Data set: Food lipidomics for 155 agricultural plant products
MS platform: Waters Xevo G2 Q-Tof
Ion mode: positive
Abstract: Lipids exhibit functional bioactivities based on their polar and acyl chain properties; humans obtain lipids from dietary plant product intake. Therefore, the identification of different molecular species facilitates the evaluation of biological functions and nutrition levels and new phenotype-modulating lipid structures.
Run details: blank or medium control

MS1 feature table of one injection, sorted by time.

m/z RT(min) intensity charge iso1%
167.037 5.33 4.4e2 - -
893.556 5.33 1.4e2 - -
197.006 5.35 3.3e2 - -
129.102 5.35 3.0e2 - -
686.206 5.35 2.6e2 - -
199.001 5.35 1.3e2 - -
209.087 5.36 1.7e2 - -
685.186 5.36 2.1e2 - -
279.096 5.36 1.6e2 - -
200.057 5.36 1.2e2 - -
686.195 5.37 4.3e2 - -
691.513 5.37 1.8e2 - -
685.212 5.38 3.9e2 - -
155.971 5.38 1.3e2 - -
279.156 5.38 4.1e2 - -
142.937 5.38 3.7e2 - -
684.201 5.39 3.3e2 - -
169.136 5.39 2.6e2 - -
167.036 5.39 3.7e2 - -
297.085 5.39 2.3e2 - -
183.108 5.39 1.7e2 - -
265.143 5.39 1.6e2 - -
712.506 5.40 2.8e2 - -
209.082 5.40 2.6e2 - -
195.127 5.40 1.6e2 - -
211.139 5.40 1.2e2 - -
199.169 5.41 3.6e2 - -
714.510 5.41 4.9e2 - -
413.272 5.41 2.7e2 - -
198.161 5.41 2.4e2 - -
129.070 5.41 1.7e2 - -
279.161 5.41 5.4e2 - -
171.137 5.41 2.6e2 - -
427.369 5.41 2.2e2 - -
612.555 5.41 1.3e2 - -
241.200 5.42 3.0e2 - -
219.172 5.42 1.3e2 - -
239.135 5.42 1.2e2 - -
392.286 5.42 3.0e2 - -
158.151 5.42 1.9e2 - -
327.073 5.43 1.6e2 - -
169.085 5.44 2.5e2 - -
251.129 5.45 2.5e2 - -
265.145 5.45 2.3e2 - -
566.545 5.46 1.9e2 - -
171.149 5.46 5.3e2 - -
167.034 5.46 4.0e2 - -
188.953 5.46 5.0e2 - -
207.164 5.46 3.4e2 - -
892.525 5.46 1.3e2 - -
199.164 5.47 2.9e2 - -
226.192 5.47 2.0e2 - -
171.137 5.47 1.8e2 - -
199.171 5.47 3.1e2 - -
690.500 5.48 3.2e2 1 62
169.126 5.48 3.0e2 - -
567.550 5.48 1.2e2 - -
197.003 5.48 4.0e2 - -
139.122 5.48 1.9e2 - -
313.277 5.49 1.4e2 - -
139.050 5.49 2.5e2 - -
392.287 5.49 4.7e2 - -
198.159 5.49 3.2e2 - -
129.103 5.49 2.7e2 - -
155.981 5.50 4.0e2 - -
111.092 5.50 1.2e2 - -
188.201 5.50 1.2e2 - -
279.093 5.51 1.8e2 - -
235.165 5.51 1.3e2 - -
427.373 5.52 1.9e2 - -
195.130 5.52 1.8e2 - -
139.125 5.52 1.7e2 - -
715.505 5.52 1.2e2 - -
171.132 5.52 2.4e2 - -
253.219 5.52 1.3e2 - -
690.508 5.52 3.3e2 1 27
690.479 5.52 2.8e2 - -
156.115 5.52 1.5e2 - -
153.129 5.53 1.9e2 - -
413.272 5.53 2.5e2 - -
226.189 5.53 1.5e2 - -
191.071 5.54 2.1e2 - -
237.113 5.54 1.2e2 - -
199.172 5.54 3.2e2 - -
427.379 5.55 4.2e2 - -
207.158 5.55 2.8e2 - -
169.083 5.55 3.0e2 - -
688.476 5.55 1.5e2 - -
392.286 5.55 4.7e2 - -
265.140 5.56 3.8e2 - -
130.052 5.56 2.5e2 - -
688.506 5.56 1.5e2 - -
167.037 5.56 4.5e2 - -
188.199 5.56 3.4e2 - -
251.134 5.56 2.5e2 - -
139.050 5.58 1.8e2 - -
651.637 5.59 4.8e2 - -
279.158 5.59 4.6e2 - -
219.176 5.59 1.5e2 - -
690.517 5.60 2.6e2 - -
726.703 5.60 2.2e2 - -
229.146 5.60 2.7e2 - -
217.108 5.61 2.0e2 - -
167.036 5.61 5.2e2 - -
652.668 5.61 4.7e2 - -
199.173 5.61 2.5e2 - -
726.693 5.61 2.1e2 - -
279.092 5.61 1.6e2 - -
158.153 5.62 1.3e2 - -
236.947 5.62 4.8e2 - -
207.163 5.62 2.0e2 - -
156.114 5.62 1.9e2 - -
575.498 5.62 1.4e2 - -
652.652 5.63 4.3e2 - -
595.588 5.63 2.9e2 - -
129.105 5.63 2.0e2 - -
690.503 5.63 3.3e2 - -
697.478 5.64 1.5e2 - -
171.149 5.64 3.9e2 - -
714.512 5.64 1.8e2 - -
130.052 5.65 2.4e2 - -
125.110 5.65 5.1e2 - -
241.204 5.65 3.3e2 - -
197.001 5.65 2.9e2 - -
142.942 5.65 2.2e2 - -
915.557 5.65 2.1e2 - -
237.110 5.65 1.4e2 - -
209.081 5.65 3.0e2 - -
207.167 5.65 2.7e2 - -
139.047 5.65 2.0e2 - -
187.131 5.65 1.8e2 - -
279.163 5.66 4.6e2 - -
155.974 5.66 1.2e2 - -
169.089 5.66 1.9e2 - -
198.163 5.66 1.9e2 - -
392.277 5.67 5.3e2 - -
171.153 5.67 5.0e2 - -
155.078 5.67 1.4e2 - -
688.475 5.68 1.9e2 - -
342.270 5.68 2.1e2 - -
716.523 5.69 2.9e2 - -
283.175 5.69 1.8e2 - -
338.345 5.69 3.5e2 - -
251.130 5.69 1.9e2 - -
199.004 5.69 1.3e2 - -
279.161 5.70 4.8e2 - -
251.124 5.70 2.3e2 - -
156.112 5.70 1.6e2 - -
427.369 5.71 2.1e2 - -
155.119 5.71 1.2e2 - -
183.155 5.71 2.2e2 - -
339.339 5.72 2.4e2 - -
217.109 5.72 1.9e2 - -
130.053 5.72 1.5e2 - -
183.105 5.73 1.8e2 - -
241.206 5.74 4.8e2 - -
338.343 5.74 3.6e2 - -
198.168 5.74 2.4e2 - -
690.493 5.74 4.1e2 - -
151.098 5.74 3.4e2 - -
139.126 5.74 1.8e2 - -
111.093 5.74 1.8e2 - -
888.572 5.74 1.4e2 - -
129.102 5.75 2.7e2 - -
199.171 5.75 2.7e2 - -
338.351 5.75 2.5e2 - -
207.155 5.75 2.2e2 - -
217.113 5.75 1.2e2 - -
138.070 5.76 1.8e2 - -
186.047 5.76 1.6e2 - -
688.482 5.76 1.4e2 - -
205.089 5.76 1.4e2 - -
234.055 5.76 1.3e2 - -
167.039 5.77 4.9e2 - -
167.029 5.77 3.9e2 - -
279.095 5.77 1.6e2 - -
887.571 5.77 3.7e2 - -
130.050 5.77 2.1e2 - -
191.072 5.77 1.2e2 - -
196.999 5.78 3.6e2 - -
413.265 5.78 2.1e2 - -
690.504 5.78 2.9e2 - -
195.123 5.78 1.4e2 - -
241.204 5.79 3.5e2 - -
420.319 5.79 2.6e2 - -
211.132 5.79 1.4e2 - -
207.161 5.80 4.3e2 - -
209.075 5.80 1.5e2 - -
171.149 5.81 5.0e2 - -
228.200 5.81 3.2e2 - -
575.507 5.82 1.2e2 - -
688.477 5.82 2.8e2 - -
209.081 5.82 2.3e2 - -
199.003 5.82 3.1e2 - -
199.171 5.83 4.0e2 - -
419.311 5.83 1.9e2 - -
371.318 5.83 1.6e2 - -
251.132 5.84 2.7e2 - -
139.124 5.84 2.3e2 - -
169.135 5.84 2.6e2 - -
